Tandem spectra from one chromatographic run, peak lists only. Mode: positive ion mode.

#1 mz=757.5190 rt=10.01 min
184.0729  1.00
757.5175  0.38
755.4470  0.12
629.4377  0.07
185.0739  0.05
713.3903  0.04
147.0481  0.03
337.1007  0.03
115.0781  0.02
571.4299  0.02

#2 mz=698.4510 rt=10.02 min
698.4501  1.00
575.5050  0.18
87.0460  0.16
675.9483  0.11
675.4406  0.09
262.2541  0.09
337.1036  0.07
384.3272  0.06
203.0457  0.06
475.2837  0.06
650.4126  0.05
573.4083  0.05
576.5029  0.05
206.1415  0.04

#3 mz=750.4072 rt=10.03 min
709.3829  1.00
711.3812  0.54
710.3843  0.50
712.3834  0.17
337.1039  0.05
589.4373  0.04
277.1859  0.03
653.3185  0.03
184.0745  0.03
629.4153  0.03
713.3823  0.03

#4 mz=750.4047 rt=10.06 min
709.3815  1.00
711.3820  0.61
710.3812  0.53
712.3757  0.16
713.3922  0.03
711.2679  0.03

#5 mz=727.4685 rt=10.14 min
727.4713  1.00
704.4785  0.06
649.4267  0.04
598.4917  0.04
337.1057  0.04
87.0452  0.03
704.9713  0.03
533.3224  0.03
475.2866  0.03
359.2108  0.03
417.2503  0.03
705.4811  0.03
591.3735  0.03
708.4604  0.03
576.5106  0.02
650.4296  0.02

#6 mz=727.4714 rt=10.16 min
727.4708  1.00
87.0447  0.09
598.4885  0.09
704.4801  0.08
649.4147  0.06
203.1280  0.06
200.1206  0.05
707.4621  0.04
417.2456  0.04
591.3705  0.04
148.9985  0.04
337.1049  0.04
599.4948  0.03
475.2881  0.03
704.9819  0.03
589.3718  0.03

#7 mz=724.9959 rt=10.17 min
597.4868  1.00
595.4789  0.43
598.4971  0.39
723.4952  0.33
704.4745  0.31
417.2526  0.30
229.1409  0.22
87.0433  0.20
341.1897  0.18
475.2852  0.17
704.9678  0.16
596.4764  0.16
359.2070  0.15
534.3342  0.15
575.5085  0.15
148.9970  0.15
533.3231  0.15
337.1017  0.14
707.4509  0.14

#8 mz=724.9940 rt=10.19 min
597.4881  1.00
598.4923  0.46
723.4896  0.36
595.4728  0.31
475.2849  0.29
596.4780  0.23
417.2422  0.20
183.0399  0.20
704.4625  0.20
157.1223  0.19
148.9994  0.17
337.1097  0.16
200.1200  0.16
601.5191  0.15
87.0418  0.15
533.3263  0.15
337.2672  0.15

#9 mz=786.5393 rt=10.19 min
786.5384  1.00
184.0729  0.48
447.2970  0.06
185.0740  0.05
337.1052  0.05
389.2564  0.04
621.4190  0.04
505.3263  0.04
679.4561  0.04
124.9986  0.04
117.0891  0.03
563.3719  0.03
365.1371  0.03
783.5660  0.03
738.4980  0.03
784.5145  0.03

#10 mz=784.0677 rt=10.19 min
184.0730  1.00
782.5656  0.08
389.2482  0.05
175.1343  0.05
185.0768  0.05
337.1044  0.03
679.4692  0.03
447.2988  0.02
563.3879  0.02
186.1234  0.02

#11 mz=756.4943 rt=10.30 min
756.4915  1.00
184.0731  0.36
475.2880  0.09
591.3682  0.05
533.3292  0.05
649.4113  0.04
733.9996  0.04
417.2445  0.04
157.1251  0.04
627.4691  0.04
200.1207  0.04
337.1007  0.04
87.0443  0.03
712.3808  0.03
185.0763  0.03
708.4574  0.03
338.1062  0.03
229.1426  0.02
341.1915  0.02

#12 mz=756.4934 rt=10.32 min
756.4917  1.00
184.0716  0.26
475.2815  0.06
533.3245  0.04
87.0423  0.04
591.3748  0.04
417.2472  0.04
200.1205  0.04
733.9871  0.04
707.4659  0.04
712.3839  0.04
337.1020  0.03
649.4268  0.03
476.2932  0.03
649.3979  0.02
733.4979  0.02
203.1255  0.02
753.9948  0.02
629.4440  0.02
399.2301  0.02

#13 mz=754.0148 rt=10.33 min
184.0718  1.00
87.0446  0.39
591.3668  0.33
533.3317  0.27
711.3844  0.27
710.3888  0.23
475.2910  0.21
417.2440  0.19
733.4880  0.17
359.2060  0.16
709.3724  0.16
117.0934  0.16
341.1894  0.15
734.5065  0.15
337.0957  0.15
712.3804  0.14
649.4213  0.14
733.9738  0.14
147.0449  0.11
200.1227  0.11
707.4575  0.11
418.2477  0.11
203.1257  0.10
157.1248  0.10
534.3284  0.10

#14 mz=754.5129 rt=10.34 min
184.0738  1.00
591.3714  0.22
733.4929  0.20
337.1059  0.19
87.0442  0.19
475.2879  0.16
147.0443  0.16
417.2434  0.12
148.0488  0.12
649.4157  0.12
711.3768  0.11
733.9808  0.11
418.2536  0.10
710.3937  0.10
650.4259  0.10
200.1216  0.09
125.0033  0.09
631.4068  0.09
341.1913  0.08
533.3274  0.08

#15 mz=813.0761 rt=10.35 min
337.1030  1.00
338.1070  0.29
117.0912  0.27
505.3378  0.20
563.3817  0.19
447.2947  0.17
175.1343  0.14
795.5450  0.14
233.1760  0.13
621.4214  0.13
186.1267  0.12
99.0827  0.10
487.3160  0.10
737.5136  0.09

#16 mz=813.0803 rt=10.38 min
337.1046  1.00
679.4594  0.48
563.3771  0.42
186.1234  0.40
447.2935  0.39
117.0892  0.32
157.1095  0.30
737.4970  0.29
505.3299  0.27
99.0832  0.26
175.1383  0.26
389.2505  0.26
448.2959  0.24
738.4963  0.23
622.4170  0.22
233.1775  0.22
680.4670  0.21
643.3985  0.19

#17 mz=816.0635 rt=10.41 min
816.0614  1.00
814.5504  0.17
337.1056  0.16
563.3751  0.08
447.2930  0.07
117.0930  0.06
679.4610  0.05
505.3395  0.05
331.2074  0.05
621.4171  0.04
564.3813  0.04
795.5477  0.03
389.2558  0.03
157.1051  0.03
339.1100  0.03

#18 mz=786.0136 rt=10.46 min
786.0139  1.00
184.0723  0.29
533.3286  0.10
591.3727  0.07
762.5054  0.07
200.1213  0.07
417.2493  0.05
87.0443  0.05
534.3287  0.05
649.4122  0.04
475.2911  0.04
185.0771  0.04
783.5312  0.04
203.1331  0.03
145.0889  0.03
763.4968  0.03
783.5942  0.03
337.1015  0.03
359.2061  0.03
592.3763  0.03

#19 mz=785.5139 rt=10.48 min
785.5128  1.00
184.0728  0.26
475.2881  0.07
87.0445  0.05
649.4133  0.05
533.3282  0.05
591.3719  0.05
417.2457  0.04
337.1035  0.03
765.5151  0.02
203.1246  0.02
341.1978  0.02
258.1598  0.02
707.4575  0.02
157.1205  0.02
534.3296  0.02
762.5083  0.02
476.2936  0.02
200.1211  0.02
650.4166  0.02
186.0752  0.02
763.5149  0.02
782.5767  0.02
359.1979  0.02

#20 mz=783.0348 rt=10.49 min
184.0739  1.00
475.2868  0.26
533.3257  0.24
87.0456  0.23
649.4156  0.16
707.4484  0.15
591.3789  0.13
779.4855  0.13
175.1353  0.12
417.2430  0.12
765.4943  0.11
762.5135  0.10
708.4545  0.10
653.4722  0.09
337.1108  0.09
766.4938  0.09
99.0816  0.08
185.0769  0.08
261.1668  0.07
654.4718  0.07
783.0426  0.07
157.1217  0.07

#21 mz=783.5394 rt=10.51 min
184.0721  1.00
475.2901  0.32
533.3278  0.32
591.3725  0.23
337.1036  0.22
417.2405  0.18
762.5076  0.17
707.4540  0.16
765.4951  0.16
708.4565  0.15
157.1217  0.15
200.1222  0.15
185.0733  0.14
649.4128  0.14
654.4800  0.14
203.1261  0.13
99.0828  0.12
592.3903  0.12
175.1320  0.10

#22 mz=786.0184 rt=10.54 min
786.0150  1.00
184.0735  0.58
337.1091  0.13
185.0741  0.12
417.2471  0.11
591.3665  0.09
475.2830  0.07
533.3293  0.07
783.1948  0.06
117.0891  0.05

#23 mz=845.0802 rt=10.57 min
845.0845  1.00
843.5756  0.14
563.3730  0.07
505.3346  0.07
679.4613  0.06
447.2981  0.06
215.1478  0.05
843.5168  0.05
186.1250  0.05
389.2493  0.04
680.4548  0.04
338.1079  0.04
621.4151  0.04
337.1060  0.04
233.1731  0.04
157.1235  0.03
737.5032  0.03
795.5517  0.03
622.4201  0.03
738.5060  0.03

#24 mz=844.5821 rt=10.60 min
844.5801  1.00
505.3285  0.06
621.4256  0.06
337.1049  0.06
389.2562  0.06
679.4544  0.05
737.4932  0.05
795.5499  0.05
186.1241  0.04
563.3730  0.04
680.4717  0.04
447.2838  0.04
506.3426  0.04
338.1051  0.03
445.2790  0.03
738.5060  0.03
244.1685  0.03

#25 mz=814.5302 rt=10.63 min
814.5368  1.00
591.3666  0.07
417.2447  0.07
533.3305  0.05
707.4612  0.05
475.2872  0.04
200.1201  0.04
765.4979  0.04
812.0532  0.04
337.1036  0.03
87.0433  0.03
649.4127  0.03
229.1441  0.03
708.4595  0.03
592.3886  0.03
791.5238  0.02
157.1204  0.02
766.5048  0.02

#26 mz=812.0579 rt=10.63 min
475.2856  1.00
337.1031  0.76
417.2450  0.67
87.0458  0.61
533.3278  0.54
649.4257  0.51
765.4982  0.50
99.0796  0.47
791.5255  0.47
707.4521  0.42
591.3676  0.40
792.0294  0.36
175.1282  0.31
203.1260  0.31
592.3596  0.29
157.1223  0.28
229.1475  0.28
341.1953  0.26

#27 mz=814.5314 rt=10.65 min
814.5344  1.00
475.2861  0.09
591.3641  0.08
87.0446  0.07
707.4532  0.06
359.2036  0.05
157.1212  0.05
765.4987  0.05
337.1016  0.05
533.3304  0.05
417.2498  0.05
649.4214  0.04
792.0219  0.03
203.1263  0.03
708.4620  0.03
200.1136  0.03
791.5280  0.03
766.5008  0.02
115.0740  0.02
261.1750  0.02
601.4882  0.02
534.3273  0.02
258.1672  0.02
792.5354  0.02
229.1549  0.02

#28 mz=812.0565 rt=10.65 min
765.4896  1.00
475.2900  0.96
87.0437  0.92
591.3755  0.90
115.0779  0.84
533.3196  0.84
203.1279  0.83
157.1244  0.78
200.1227  0.73
649.3978  0.67
812.0488  0.67
592.3745  0.64
417.2463  0.64
233.1746  0.54
337.1012  0.54
707.4465  0.51
791.5380  0.46
792.5228  0.45
175.1332  0.45
365.1384  0.43
650.4355  0.41
534.3343  0.39
99.0797  0.38
792.0499  0.36

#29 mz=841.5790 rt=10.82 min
475.2866  1.00
533.3292  0.90
765.4961  0.72
707.4532  0.69
649.4070  0.55
823.5402  0.55
200.1195  0.51
157.1232  0.47
591.3672  0.46
233.1756  0.42
87.0434  0.41
417.2448  0.37
229.1401  0.34
337.1052  0.33
117.0893  0.32
821.5546  0.32
341.1900  0.30
175.1276  0.26
650.4179  0.26
99.0854  0.24
766.5032  0.24
476.2892  0.23
821.0583  0.22
203.1268  0.22
589.3576  0.22
261.1660  0.21

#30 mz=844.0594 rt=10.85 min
844.0580  1.00
649.4111  0.08
337.1026  0.07
707.4504  0.06
533.3296  0.06
87.0445  0.06
841.5691  0.06
591.3776  0.06
708.4593  0.05
417.2477  0.04
765.4932  0.03
475.2845  0.03
418.2436  0.03
206.1375  0.03
823.5530  0.03
766.5100  0.03
359.2016  0.03
200.1236  0.02
338.1059  0.02
99.0806  0.02

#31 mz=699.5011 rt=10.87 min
573.4886  1.00
574.4930  0.35
575.4991  0.26
313.2663  0.12
183.0426  0.09
149.1339  0.08
109.1022  0.08
261.2240  0.08
697.4288  0.07
317.2482  0.07
239.2403  0.07
135.1196  0.05
401.3622  0.05

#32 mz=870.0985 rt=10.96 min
533.3258  1.00
475.2890  0.81
649.4156  0.78
417.2446  0.74
707.4520  0.67
765.4962  0.65
87.0435  0.65
591.3676  0.64
823.5490  0.42
870.0938  0.39
359.2062  0.38
115.0762  0.36
534.3404  0.35
708.4708  0.32
200.1232  0.31
650.4232  0.30
99.0819  0.28
592.3737  0.27
766.4963  0.27
229.1450  0.25
849.6009  0.25
157.1239  0.24
175.1305  0.23
145.0835  0.23
476.2884  0.22
341.1922  0.21
319.2142  0.21
703.5054  0.20
418.2505  0.20
206.1418  0.20

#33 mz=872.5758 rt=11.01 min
872.5740  1.00
475.2869  0.09
591.3732  0.07
649.4127  0.06
765.4976  0.06
707.4578  0.05
157.1260  0.05
341.1919  0.05
823.5425  0.04
533.3326  0.04
870.1045  0.04
229.1426  0.04
200.1252  0.04
476.3028  0.03
261.1752  0.03
417.2373  0.03
418.2589  0.03
870.5983  0.03
650.4228  0.03
824.5508  0.03
359.1972  0.03
850.0850  0.03
87.0437  0.02
766.4991  0.02
849.5896  0.02
258.1623  0.02
708.4541  0.02

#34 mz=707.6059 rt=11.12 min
707.6063  1.00
365.1373  0.32
705.5873  0.12
705.4594  0.07
366.1379  0.04
705.8074  0.04
247.2021  0.04
203.0547  0.03

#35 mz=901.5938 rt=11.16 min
901.5994  1.00
649.4155  0.08
87.0430  0.06
707.4507  0.06
475.2891  0.06
591.3702  0.05
765.5093  0.05
899.1211  0.05
99.0799  0.04
417.2493  0.04
899.6186  0.04
533.3184  0.04
157.1222  0.04
823.5264  0.04
881.5798  0.03
200.1233  0.03
203.1282  0.03
359.2027  0.03
319.2069  0.02
650.4101  0.02
117.0900  0.02
534.3420  0.02
399.2302  0.02
592.3769  0.02
708.4052  0.02
782.9792  0.02
708.4548  0.02

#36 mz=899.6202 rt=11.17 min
899.6201  1.00
475.2855  0.86
707.4601  0.79
533.3307  0.79
649.4108  0.75
591.3665  0.75
417.2422  0.68
765.4978  0.62
823.5392  0.62
87.0443  0.59
200.1234  0.48
233.1744  0.48
203.1277  0.47
766.4921  0.46
157.1217  0.45
117.0916  0.42
650.4233  0.39
215.1668  0.39
881.5693  0.36
175.1324  0.34
99.0816  0.32
229.1387  0.30
359.2092  0.29
708.4699  0.28
337.0972  0.28
882.5931  0.28
261.1679  0.26
592.3887  0.26
534.3316  0.24
258.1637  0.23
647.3968  0.22

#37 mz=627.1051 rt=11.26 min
624.0336  1.00
624.3722  0.22
625.0369  0.17
623.0309  0.12
542.0076  0.12
409.2625  0.11
625.3759  0.10
563.3762  0.10
447.2916  0.10
621.4229  0.08
467.3053  0.07
351.2175  0.06
505.3116  0.06
337.1041  0.06
389.2586  0.06
624.1051  0.06
625.3041  0.06
448.2885  0.05
612.4188  0.05
623.3853  0.05

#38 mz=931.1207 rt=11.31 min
931.1183  1.00
707.4553  0.07
475.2829  0.07
765.4990  0.06
533.3339  0.06
200.1181  0.05
87.0431  0.05
766.4981  0.05
649.4095  0.05
929.1553  0.04
881.5834  0.04
99.0836  0.04
591.3600  0.04
708.4644  0.04
823.5388  0.03
337.1000  0.03
592.3718  0.03
417.2466  0.03
928.1343  0.03
157.1212  0.03
928.6373  0.03
929.6205  0.03
476.2889  0.03
882.5873  0.02
359.2009  0.02
650.4290  0.02
157.1058  0.02
824.5294  0.02

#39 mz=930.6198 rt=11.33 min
930.6174  1.00
591.3759  0.06
707.4588  0.06
533.3238  0.06
649.4185  0.05
765.4899  0.05
928.6422  0.05
200.1214  0.05
475.2863  0.04
157.1231  0.04
417.2440  0.03
881.5823  0.03
823.5342  0.03
928.1389  0.03
175.1321  0.03
229.1433  0.03
117.0917  0.03
766.4981  0.02
824.5440  0.02
99.0816  0.02
87.0444  0.02
261.1702  0.02
647.3981  0.02
650.4203  0.02
418.2466  0.02
177.1195  0.02
534.3320  0.02

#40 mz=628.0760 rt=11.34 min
628.0746  1.00
625.0349  0.25
625.3082  0.13
621.4226  0.12
625.3848  0.11
447.2888  0.10
417.2398  0.09
175.1316  0.09

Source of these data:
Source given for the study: food metagenome
Acquired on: maXis
Food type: Cucumber_raw
Method: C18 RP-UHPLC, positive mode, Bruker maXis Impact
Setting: food
Extract: ethanol
Material: lemon cucumber
Data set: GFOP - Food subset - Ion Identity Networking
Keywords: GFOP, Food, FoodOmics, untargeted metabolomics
